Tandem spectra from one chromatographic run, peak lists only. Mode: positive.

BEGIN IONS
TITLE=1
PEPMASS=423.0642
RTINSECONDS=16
132.0754 6
185.0418 34
203.0525 81
204.0571 3
248.0949 3
276.0920 5
294.1000 8
365.1051 100
366.1083 12
367.1094 4
END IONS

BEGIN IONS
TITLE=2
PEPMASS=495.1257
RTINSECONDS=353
149.0089 3
347.1087 19
495.1257 100
END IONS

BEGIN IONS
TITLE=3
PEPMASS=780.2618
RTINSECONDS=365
216.0625 3
308.1266 15
309.1266 2
438.2982 3
495.1255 100
496.1299 30
497.1326 7
END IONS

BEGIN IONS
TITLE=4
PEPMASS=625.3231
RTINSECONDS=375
324.1576 2
393.9694 3
455.9875 3
475.9911 3
477.9890 5
540.0063 12
541.0107 3
558.0162 5
622.0284 100
623.0314 26
END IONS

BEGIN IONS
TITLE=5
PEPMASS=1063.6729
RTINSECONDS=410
104.1068 14
184.0729 28
502.3293 4
520.3397 100
521.3432 28
522.3454 5
544.3399 95
545.3430 28
546.3458 5
1063.6730 27
END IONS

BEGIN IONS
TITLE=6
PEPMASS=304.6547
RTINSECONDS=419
104.1068 48
112.9909 26
124.9999 39
131.0020 22
136.9294 34
154.9405 21
180.9569 32
184.0736 100
198.9675 22
216.9789 24
END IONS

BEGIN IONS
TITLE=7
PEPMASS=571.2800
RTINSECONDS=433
86.0975 3
104.1075 3
166.0857 16
167.0897 4
184.0725 100
185.0751 5
201.0561 4
251.1753 14
486.1920 6
487.1941 4
END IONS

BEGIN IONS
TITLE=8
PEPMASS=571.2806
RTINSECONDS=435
104.1069 12
125.0011 5
135.0427 7
166.0849 36
184.0734 100
185.0753 5
251.1745 29
252.1798 5
458.1892 6
486.1927 7
END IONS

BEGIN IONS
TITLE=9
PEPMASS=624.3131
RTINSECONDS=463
393.9691 2
475.9937 2
477.9899 4
540.0065 11
558.0164 4
622.0288 100
END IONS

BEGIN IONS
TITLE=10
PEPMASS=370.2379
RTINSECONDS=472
98.0949 6
131.0515 11
135.0436 100
136.0482 7
138.0906 11
159.0422 7
161.0583 10
175.0788 5
248.2010 9
370.2374 53
END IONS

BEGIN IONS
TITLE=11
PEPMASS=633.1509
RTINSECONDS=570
223.0646 8
224.0636 5
299.0620 8
300.0601 6
301.0594 6
355.0695 8
356.0717 8
357.0669 15
358.0715 5
633.1495 100
END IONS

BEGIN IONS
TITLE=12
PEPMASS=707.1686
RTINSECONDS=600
184.0733 11
223.0642 5
225.0432 5
299.0688 4
300.0628 4
355.0681 9
357.0703 10
359.0282 4
431.0900 4
707.1686 100
END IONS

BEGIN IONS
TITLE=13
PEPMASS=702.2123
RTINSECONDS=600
184.0713 19
223.0637 41
225.0437 17
285.0086 36
299.0618 46
355.0693 100
356.0708 26
359.0295 34
371.1040 23
429.0854 25
END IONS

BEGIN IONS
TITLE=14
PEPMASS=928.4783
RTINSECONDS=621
104.1066 11
184.0752 6
289.9833 9
305.9806 100
306.9829 22
307.9787 7
602.2498 10
643.4576 6
826.5385 6
928.4788 58
END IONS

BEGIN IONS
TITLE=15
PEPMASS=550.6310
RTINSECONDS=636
298.3492 3
550.6296 100
END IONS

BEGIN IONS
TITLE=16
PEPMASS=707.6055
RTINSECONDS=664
190.9018 1
203.0524 3
705.5929 2
707.6061 100
END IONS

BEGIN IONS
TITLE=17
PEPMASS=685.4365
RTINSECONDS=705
685.3357 2
685.4378 100
END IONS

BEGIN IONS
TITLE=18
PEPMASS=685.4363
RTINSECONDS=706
685.4363 100
END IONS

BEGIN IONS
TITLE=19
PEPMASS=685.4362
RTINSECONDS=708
685.4363 100
END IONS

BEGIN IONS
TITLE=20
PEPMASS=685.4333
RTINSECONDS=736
685.4363 100
END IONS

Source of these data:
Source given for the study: food metagenome
MS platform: maXis
Preparation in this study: Standard ethanol extraction of food; C18 reversed-phase UHPLC; Bruker maXis Impact qTOF, positive polarity LC-MS/MS.
Material: Stehly Buffalo Jerkey (Black pepper)
Method: C18 UHPLC, positive mode, maXis Impact
Extract: ethanol
Data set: GFOP - Food - plate25 complex mixed
Keywords: GFOP, Food, complex
Repository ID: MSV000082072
